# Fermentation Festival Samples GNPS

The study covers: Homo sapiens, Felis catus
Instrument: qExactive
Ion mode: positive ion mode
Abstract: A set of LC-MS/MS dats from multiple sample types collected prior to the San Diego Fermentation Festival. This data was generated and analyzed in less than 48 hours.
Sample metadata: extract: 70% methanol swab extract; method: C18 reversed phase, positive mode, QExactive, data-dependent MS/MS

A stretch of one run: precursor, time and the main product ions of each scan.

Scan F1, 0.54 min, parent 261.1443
102.055 | 16
107.049 | 20
114.055 | 12
125.096 | 12
130.050 | 266
132.102 | 1000
136.076 | 87
142.050 | 52
143.107 | 11
149.023 | 24
152.107 | 27
155.081 | 12
169.086 | 34
170.060 | 15
170.117 | 24
188.071 | 43
197.129 | 25
198.112 | 370
233.128 | 14
243.134 | 12
244.118 | 300
261.145 | 52

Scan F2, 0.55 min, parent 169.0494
105.070 | 28
107.086 | 77
109.029 | 313
109.065 | 53
109.102 | 24
111.008 | 63
111.044 | 71
113.964 | 11
123.081 | 94
123.117 | 21
125.060 | 62
126.031 | 182
127.039 | 11
133.065 | 39
141.055 | 1000
141.091 | 18
151.039 | 20
151.075 | 65
151.112 | 41
154.026 | 55
160.057 | 22
169.049 | 777

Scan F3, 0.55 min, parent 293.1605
112.087 | 84
113.071 | 68
119.049 | 34
129.114 | 136
130.098 | 44
136.076 | 36
147.044 | 1000
147.124 | 43
164.071 | 21
165.054 | 16
182.081 | 26
204.102 | 42
216.102 | 111
233.128 | 38
234.112 | 23
247.107 | 15
257.140 | 33
259.107 | 79
261.120 | 14
275.150 | 325
276.134 | 47
293.160 | 427

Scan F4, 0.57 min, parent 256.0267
113.964 | 136
116.964 | 27
126.984 | 25
128.964 | 36
130.980 | 35
146.973 | 25
151.021 | 49
153.091 | 36
159.010 | 24
171.010 | 109
172.989 | 25
187.006 | 151
189.021 | 27
198.970 | 28
200.022 | 25
205.015 | 116
210.023 | 411
210.076 | 28
215.002 | 65
215.036 | 908
215.057 | 41
227.978 | 23
232.956 | 50
233.011 | 1000
233.048 | 292
238.109 | 40
251.020 | 113
256.029 | 170

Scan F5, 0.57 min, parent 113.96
108.958 | 46
108.986 | 11
113.964 | 1000

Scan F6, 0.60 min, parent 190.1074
109.065 | 201
111.044 | 72
115.970 | 123
127.075 | 177
137.060 | 1000
138.986 | 178
144.102 | 364
155.070 | 575
155.106 | 39
162.055 | 401
162.091 | 38
165.982 | 36
166.981 | 422
173.081 | 953

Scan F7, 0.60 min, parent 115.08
114.972 | 175
115.054 | 19
115.076 | 1000
115.094 | 146
115.123 | 48

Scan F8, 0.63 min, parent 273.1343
110.071 | 198
119.049 | 21
123.044 | 47
126.090 | 52
127.098 | 788
141.066 | 13
147.044 | 684
153.077 | 23
167.070 | 37
173.129 | 11
200.106 | 13
201.125 | 13
213.102 | 223
214.086 | 54
254.910 | 12
255.124 | 1000
273.134 | 735

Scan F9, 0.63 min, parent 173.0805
109.065 | 562
109.101 | 118
111.044 | 251
111.081 | 35
113.060 | 264
122.019 | 66
127.039 | 26
127.075 | 487
131.930 | 27
131.951 | 44
137.060 | 1000
137.096 | 107
149.941 | 34
149.962 | 70
149.978 | 27
150.014 | 78
155.070 | 302
155.106 | 302
156.138 | 19
173.080 | 242

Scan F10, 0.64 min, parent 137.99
110.060 | 25
110.068 | 22
114.971 | 1000
116.967 | 17
120.045 | 165
121.065 | 57
137.987 | 659

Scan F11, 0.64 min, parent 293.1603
112.087 | 90
113.071 | 57
119.049 | 30
129.113 | 128
130.098 | 46
147.044 | 1000
147.124 | 45
164.070 | 19
204.102 | 39
216.102 | 106
233.128 | 30
234.112 | 22
257.140 | 36
259.107 | 72
275.150 | 328
276.134 | 49
293.160 | 439

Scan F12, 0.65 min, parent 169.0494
105.070 | 21
107.086 | 83
109.029 | 305
109.065 | 42
109.102 | 23
111.008 | 58
111.044 | 67
113.060 | 11
123.081 | 114
123.117 | 25
125.060 | 53
126.031 | 158
133.101 | 12
137.023 | 11
141.055 | 1000
141.091 | 15
151.039 | 17
151.075 | 58
151.111 | 37
154.026 | 67
160.057 | 22
169.049 | 824

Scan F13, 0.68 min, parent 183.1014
101.060 | 52
105.034 | 42
105.070 | 52
109.065 | 56
109.101 | 157
113.060 | 39
113.964 | 599
119.086 | 201
123.044 | 114
123.081 | 664
125.060 | 990
127.075 | 165
131.974 | 90
133.028 | 128
137.060 | 48
137.096 | 661
140.047 | 39
141.091 | 131
141.958 | 173
141.977 | 72
147.080 | 240
155.070 | 43
155.106 | 343
155.975 | 34
159.969 | 117
165.055 | 51
165.091 | 1000
183.101 | 771

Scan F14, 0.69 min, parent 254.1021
108.045 | 152
110.061 | 57
116.966 | 145
134.059 | 73
136.076 | 275
138.055 | 84
146.060 | 185
148.076 | 82
160.076 | 139
162.055 | 65
162.091 | 65
164.070 | 216
172.076 | 271
176.071 | 222
185.028 | 175
188.071 | 1000
190.086 | 399
206.081 | 448
208.097 | 216
213.023 | 79
213.042 | 64
218.081 | 334
230.911 | 78
231.031 | 258
231.054 | 242
236.091 | 218
236.127 | 52
254.103 | 311

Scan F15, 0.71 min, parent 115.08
114.971 | 258
115.039 | 24
115.076 | 1000
115.095 | 242

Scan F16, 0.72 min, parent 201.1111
101.060 | 22
105.070 | 22
107.086 | 28
109.065 | 69
109.101 | 188
111.081 | 39
114.055 | 31
119.085 | 182
121.102 | 21
123.081 | 344
125.060 | 201
127.075 | 330
137.059 | 26
137.096 | 401
140.107 | 22
141.091 | 335
147.080 | 120
155.070 | 35
155.107 | 580
155.975 | 77
165.091 | 597
169.013 | 25
177.956 | 38
183.102 | 1000
183.138 | 70
194.942 | 23
195.943 | 127
201.110 | 614

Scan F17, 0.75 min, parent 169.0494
105.070 | 14
107.086 | 64
109.029 | 321
109.065 | 47
109.101 | 18
111.008 | 60
111.044 | 61
123.081 | 79
123.117 | 20
125.060 | 47
126.031 | 175
127.039 | 10
137.024 | 12
141.055 | 1000
141.090 | 19
151.039 | 23
151.075 | 37
151.112 | 26
154.026 | 69
169.049 | 761

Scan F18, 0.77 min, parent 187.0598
105.070 | 37
109.029 | 60
109.102 | 30
112.016 | 29
118.968 | 11
119.975 | 20
123.080 | 320
127.039 | 413
127.075 | 27
141.054 | 187
141.091 | 61
151.075 | 116
151.111 | 11
155.034 | 1000
163.940 | 18
169.050 | 38
169.086 | 57
181.951 | 20
187.061 | 50

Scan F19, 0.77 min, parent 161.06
104.031 | 29
105.070 | 25
113.036 | 18
114.971 | 267
115.055 | 26
117.038 | 23
117.070 | 29
119.085 | 18
126.044 | 139
133.065 | 25
137.987 | 1000
138.044 | 22
139.051 | 398
148.057 | 34

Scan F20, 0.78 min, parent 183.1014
101.060 | 43
105.034 | 32
105.070 | 42
107.086 | 15
109.065 | 33
109.101 | 165
113.060 | 45
113.964 | 407
119.086 | 207
121.065 | 13
123.044 | 84
123.081 | 628
125.060 | 979
127.075 | 153
131.974 | 54
137.060 | 13
137.096 | 634
141.091 | 129
141.959 | 127
141.977 | 70
147.080 | 260
155.070 | 40
155.107 | 298
155.975 | 10
159.969 | 53
165.091 | 1000
183.101 | 681

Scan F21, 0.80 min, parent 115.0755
114.971 | 198
115.054 | 24
115.076 | 1000
115.095 | 199

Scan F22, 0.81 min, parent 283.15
107.070 | 21
133.086 | 1000
177.112 | 140
195.122 | 29
239.148 | 27
265.141 | 100
283.151 | 833

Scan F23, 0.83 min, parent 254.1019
108.045 | 263
110.061 | 87
116.966 | 111
134.060 | 125
136.076 | 332
138.055 | 98
146.060 | 184
148.076 | 117
160.075 | 196
162.055 | 102
162.091 | 126
164.070 | 271
172.075 | 303
176.070 | 231
178.086 | 58
185.028 | 195
188.070 | 1000
190.086 | 357
200.070 | 120
206.081 | 488
208.096 | 203
213.043 | 144
218.081 | 379
230.910 | 50
231.031 | 116
231.054 | 172
236.091 | 147
254.102 | 237

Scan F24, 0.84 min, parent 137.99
114.971 | 1000
116.966 | 18
121.065 | 135
137.987 | 664

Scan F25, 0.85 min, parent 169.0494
105.070 | 13
107.086 | 42
109.029 | 311
109.065 | 63
109.102 | 15
111.008 | 61
111.044 | 69
123.081 | 42
125.060 | 41
126.031 | 186
127.039 | 10
141.055 | 1000
141.091 | 12
151.039 | 16
151.075 | 34
151.111 | 18
154.026 | 71
169.049 | 792

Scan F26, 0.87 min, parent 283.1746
121.102 | 19
123.081 | 27
127.075 | 21
129.102 | 24
133.086 | 1000
177.112 | 137
177.125 | 20
197.130 | 21
205.122 | 20
223.751 | 19
225.108 | 67
235.834 | 21
247.131 | 26
265.017 | 86
265.141 | 395

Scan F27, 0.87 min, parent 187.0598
105.070 | 17
105.935 | 13
109.029 | 68
109.065 | 16
109.101 | 13
112.016 | 29
123.081 | 193
123.117 | 13
127.039 | 412
127.075 | 20
141.054 | 184
141.091 | 33
151.075 | 67
151.112 | 14
155.034 | 1000
163.940 | 15
169.050 | 34
169.086 | 33
187.060 | 62

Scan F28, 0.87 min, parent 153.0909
105.070 | 13
107.049 | 62
107.086 | 475
109.028 | 21
109.065 | 110
109.101 | 176
110.037 | 97
111.044 | 871
111.081 | 219
111.969 | 22
117.070 | 19
118.955 | 23
121.029 | 81
125.060 | 1000
125.096 | 149
129.986 | 26
135.044 | 22
135.080 | 250
135.117 | 203
141.970 | 26
142.978 | 22
147.957 | 16
153.091 | 430

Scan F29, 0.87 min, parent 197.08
105.034 | 23
105.070 | 28
107.086 | 76
109.065 | 80
109.101 | 81
111.044 | 21
111.081 | 27
113.060 | 45
116.966 | 21
119.086 | 62
121.065 | 52
123.081 | 30
125.060 | 219
133.101 | 133
135.081 | 23
137.059 | 64
137.096 | 156
139.075 | 29
141.054 | 20
151.039 | 1000
151.075 | 143
151.112 | 111
153.091 | 22
154.085 | 29
161.096 | 82
179.070 | 509
179.106 | 284
197.080 | 323

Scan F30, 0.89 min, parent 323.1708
112.087 | 55
113.071 | 33
117.034 | 16
129.113 | 114
130.097 | 39
145.028 | 98
147.124 | 68
177.054 | 1000
194.081 | 11
234.112 | 17
246.112 | 51
263.138 | 21
264.124 | 14
287.149 | 18
289.118 | 34
305.161 | 251
306.143 | 35
323.174 | 284

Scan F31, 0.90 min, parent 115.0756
114.971 | 214
115.054 | 33
115.076 | 1000
115.095 | 200
115.123 | 24

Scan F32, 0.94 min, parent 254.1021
108.044 | 214
116.966 | 82
120.081 | 27
122.060 | 37
134.060 | 101
138.055 | 150
144.080 | 31
146.060 | 36
148.076 | 77
160.076 | 153
162.055 | 136
162.091 | 111
164.070 | 193
172.076 | 346
176.070 | 87
185.028 | 167
188.070 | 1000
190.086 | 320
200.070 | 96
206.081 | 443
208.096 | 118
213.043 | 34
218.081 | 301
231.032 | 76
231.054 | 108
236.092 | 101
236.128 | 59
254.103 | 133

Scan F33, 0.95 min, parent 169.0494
105.070 | 12
107.086 | 29
109.029 | 280
109.065 | 26
110.036 | 10
111.008 | 56
111.044 | 85
123.080 | 43
123.117 | 14
125.060 | 94
126.031 | 179
141.054 | 1000
141.090 | 16
151.039 | 28
151.075 | 13
151.111 | 15
154.026 | 63
169.049 | 789

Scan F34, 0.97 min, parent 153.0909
105.070 | 15
107.050 | 53
107.086 | 479
109.065 | 132
109.102 | 159
110.037 | 111
111.044 | 956
111.081 | 200
117.070 | 60
118.955 | 14
121.028 | 101
125.060 | 1000
125.096 | 127
129.986 | 23
130.018 | 16
135.044 | 24
135.080 | 297
135.117 | 209
141.970 | 23
147.957 | 21
153.091 | 401

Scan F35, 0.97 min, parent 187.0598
105.070 | 51
109.029 | 33
109.065 | 13
109.102 | 32
112.016 | 29
113.023 | 25
123.081 | 485
123.117 | 14
127.039 | 460
127.076 | 45
141.054 | 162
141.091 | 110
151.075 | 156
151.112 | 26
155.034 | 1000
155.059 | 57
158.097 | 13
163.940 | 16
169.049 | 34
169.086 | 78
170.096 | 26
187.061 | 58

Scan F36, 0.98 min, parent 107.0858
105.045 | 28
105.070 | 517
107.086 | 1000

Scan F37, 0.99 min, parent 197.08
105.034 | 28
107.086 | 17
109.065 | 40
109.101 | 56
110.036 | 13
111.044 | 33
111.081 | 16
113.060 | 15
116.966 | 12
119.085 | 49
121.065 | 11
123.080 | 32
125.060 | 279
133.101 | 69
135.080 | 11
135.117 | 16
137.059 | 51
137.096 | 101
139.075 | 11
141.054 | 14
151.039 | 1000
151.075 | 97
151.112 | 80
161.095 | 48
179.070 | 464
179.105 | 145
182.057 | 38
197.081 | 219

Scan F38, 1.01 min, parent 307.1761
103.039 | 45
113.071 | 34
114.103 | 299
115.087 | 33
127.039 | 67
127.086 | 42
137.012 | 33
145.028 | 47
147.044 | 932
147.124 | 72
157.076 | 39
167.067 | 38
177.054 | 1000
204.101 | 65
216.102 | 151
233.128 | 180
248.130 | 54
259.109 | 38
261.024 | 35
289.055 | 48
289.165 | 213
290.149 | 178
295.065 | 55
307.180 | 867

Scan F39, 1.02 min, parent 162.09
115.970 | 278
120.081 | 34
137.986 | 31
138.986 | 1000
144.081 | 96
162.091 | 215

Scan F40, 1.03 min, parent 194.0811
106.065 | 14
108.045 | 480
113.964 | 10
118.065 | 11
118.954 | 14
120.081 | 99
126.055 | 103
134.059 | 25
135.044 | 116
136.076 | 394
136.112 | 12
141.970 | 110
142.978 | 65
148.076 | 107
156.958 | 25
164.070 | 96
166.086 | 1000
170.973 | 231
177.054 | 47
188.924 | 35
194.081 | 244

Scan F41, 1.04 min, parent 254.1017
108.045 | 220
116.966 | 76
118.066 | 36
120.081 | 36
122.060 | 52
134.060 | 97
136.076 | 60
138.055 | 113
144.081 | 52
146.060 | 45
148.076 | 72
160.076 | 136
162.055 | 97
162.091 | 80
164.070 | 222
172.076 | 329
176.070 | 46
178.086 | 40
185.028 | 114
188.070 | 1000
190.086 | 321
200.070 | 123
206.081 | 391
208.096 | 106
218.081 | 335
231.054 | 51
236.091 | 92
254.103 | 80

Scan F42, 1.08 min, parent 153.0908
105.070 | 13
107.049 | 28
107.086 | 514
109.065 | 92
109.101 | 209
110.036 | 94
111.044 | 877
111.081 | 206
111.968 | 24
117.070 | 52
118.954 | 19
121.029 | 152
125.060 | 1000
125.096 | 157
135.045 | 15
135.080 | 365
135.117 | 218
141.971 | 29
142.979 | 13
153.091 | 412

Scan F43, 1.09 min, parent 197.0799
107.086 | 11
109.065 | 27
109.101 | 35
110.036 | 19
111.044 | 18
119.086 | 25
125.060 | 301
133.101 | 37
137.060 | 30
137.096 | 50
149.060 | 20
151.039 | 1000
151.075 | 69
151.111 | 28
161.096 | 32
179.070 | 481
179.105 | 70
182.057 | 24
197.080 | 199

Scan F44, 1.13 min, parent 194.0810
106.066 | 19
108.045 | 494
118.065 | 14
120.081 | 94
126.055 | 70
134.060 | 23
135.044 | 72
136.076 | 453
141.970 | 66
142.978 | 41
145.028 | 20
148.075 | 110
164.070 | 97
166.086 | 1000
170.973 | 135
177.054 | 57
194.081 | 146

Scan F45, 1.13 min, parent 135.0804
101.084 | 21
105.070 | 181
107.050 | 239
107.086 | 1000
109.065 | 40
113.964 | 24
116.967 | 23
117.070 | 102
119.060 | 29
119.086 | 55
135.081 | 600

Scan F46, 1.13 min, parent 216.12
111.081 | 11
121.065 | 10
130.123 | 15
135.080 | 69
139.075 | 70
153.091 | 51
163.075 | 121
174.938 | 12
181.086 | 1000
192.948 | 186
198.149 | 125
199.096 | 202

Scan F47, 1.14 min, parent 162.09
114.971 | 18
115.970 | 279
120.081 | 23
137.986 | 26
138.986 | 1000
139.982 | 15
144.081 | 92
162.091 | 182

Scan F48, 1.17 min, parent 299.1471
107.049 | 19
123.042 | 18
181.086 | 18
194.057 | 104
207.099 | 65
235.096 | 21
281.134 | 139
299.146 | 1000

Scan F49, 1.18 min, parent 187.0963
105.070 | 139
109.065 | 10
109.102 | 21
116.952 | 14
119.975 | 10
123.081 | 1000
125.060 | 22
127.039 | 34
127.075 | 14
133.065 | 22
141.091 | 135
151.075 | 403
151.112 | 20
163.940 | 29
169.086 | 181
170.096 | 34
187.098 | 96

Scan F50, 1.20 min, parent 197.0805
105.034 | 20
105.070 | 16
107.086 | 11
109.065 | 22
109.101 | 17
110.037 | 26
111.044 | 18
119.086 | 24
125.060 | 291
133.101 | 35
137.060 | 18
137.096 | 40
149.060 | 20
151.039 | 1000
151.075 | 63
151.111 | 22
161.096 | 21
179.070 | 432
179.105 | 46
182.057 | 15
197.080 | 188

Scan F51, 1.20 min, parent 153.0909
105.070 | 21
107.050 | 48
107.086 | 436
109.065 | 90
109.101 | 186
110.037 | 98
111.044 | 953
111.081 | 153
111.968 | 22
117.070 | 30
118.955 | 12
119.962 | 12
121.028 | 110
125.060 | 1000
125.088 | 20
125.096 | 143
129.986 | 21
135.044 | 27
135.080 | 296
135.117 | 227
141.970 | 48
153.091 | 365
